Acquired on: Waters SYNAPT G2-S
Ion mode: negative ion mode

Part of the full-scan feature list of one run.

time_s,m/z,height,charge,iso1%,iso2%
292,686.805,2.2e2,-,-,-
292,588.854,2.0e2,-,-,-
293,534.874,5.1e2,-,-,-
293,104.954,3.7e2,-,-,-
293,796.833,3.5e2,-,-,-
293,544.823,2.9e2,-,-,-
293,262.854,2.3e2,-,-,-
293,648.818,2.3e2,-,-,-
293,408.852,1.9e2,-,-,-
293,686.778,1.4e2,-,-,-
294,724.870,5.1e2,-,-,-
294,596.844,4.6e2,-,-,-
294,602.827,3.9e2,-,-,-
294,460.870,3.9e2,-,-,-
294,462.876,1.5e2,-,-,-
295,134.959,3.6e2,-,-,-
295,145.931,2.1e2,-,-,-
295,564.874,1.8e2,-,-,-
295,476.833,1.7e2,-,-,-
295,533.830,1.5e2,-,-,-
295,558.787,1.5e2,-,-,-
296,728.845,3.7e2,-,-,-
296,670.812,3.6e2,-,-,-
296,550.847,3.3e2,-,-,-
296,329.872,3.0e2,-,-,-
296,521.914,3.0e2,-,-,-
296,396.890,2.8e2,-,-,-
296,236.871,1.7e2,-,-,-
296,303.849,1.6e2,-,-,-
297,822.790,2.9e2,-,-,-
297,478.845,2.5e2,-,-,-
297,604.868,2.2e2,-,-,-
297,722.817,2.2e2,-,-,-
297,520.860,1.7e2,-,-,-
297,379.853,1.5e2,-,-,-
299,160.922,4.2e2,-,-,-
299,280.967,4.0e2,-,-,-
299,460.864,3.8e2,-,-,-
299,214.913,3.2e2,-,-,-
299,245.895,2.8e2,-,-,-
299,612.809,2.7e2,-,-,-
299,284.267,2.2e2,-,-,-
299,354.923,2.1e2,-,-,-
299,515.894,1.8e2,-,-,-
299,700.777,1.6e2,-,-,-
300,226.878,3.5e2,-,-,-
300,475.836,3.5e2,-,-,-
300,716.810,3.3e2,-,-,-
300,132.928,3.0e2,-,-,-
300,89.025,3.0e2,-,-,-
300,519.871,2.8e2,-,-,-
300,400.865,2.6e2,-,-,-
300,317.878,2.6e2,-,-,-
300,181.977,2.5e2,-,-,-
300,332.880,2.3e2,-,-,-
300,248.902,2.2e2,-,-,-
300,244.880,2.1e2,-,-,-
300,543.824,2.0e2,-,-,-
301,195.914,4.1e2,-,-,-
301,280.964,3.0e2,-,-,-
301,548.832,2.0e2,-,-,-
301,412.857,1.5e2,-,-,-
302,416.893,3.5e2,-,-,-
302,322.909,3.2e2,-,-,-
302,582.835,3.0e2,-,-,-
302,252.936,2.4e2,-,-,-
302,497.815,2.3e2,-,-,-
302,160.977,2.2e2,-,-,-
302,480.848,2.2e2,-,-,-
302,542.818,2.0e2,-,-,-
302,490.800,1.6e2,-,-,-
302,776.782,1.6e2,-,-,-
302,594.851,1.6e2,-,-,-
302,496.945,1.6e2,-,-,-
303,460.871,4.3e2,-,-,-
303,326.902,3.7e2,-,-,-
303,300.911,2.4e2,-,-,-
303,526.854,2.0e2,-,-,-
304,366.928,8.3e2,-,-,-
304,234.871,3.3e2,-,-,-
304,488.891,2.8e2,-,-,-
304,880.784,2.7e2,-,-,-
304,572.850,2.6e2,-,-,-
304,508.839,2.3e2,-,-,-
304,286.843,2.0e2,-,-,-
304,702.779,1.8e2,-,-,-
304,161.894,1.3e2,-,-,-
305,524.885,8.2e2,-,-,-
305,435.854,4.3e2,-,-,-
305,442.888,3.8e2,-,-,-
305,232.915,3.2e2,-,-,-
305,226.965,1.9e2,-,-,-
305,496.877,1.8e2,-,-,-
305,399.832,1.8e2,-,-,-
305,864.821,1.8e2,-,-,-
305,644.816,1.7e2,-,-,-
306,322.898,3.8e2,-,-,-
306,410.857,2.3e2,-,-,-
306,738.801,1.9e2,-,-,-
306,816.770,1.6e2,-,-,-
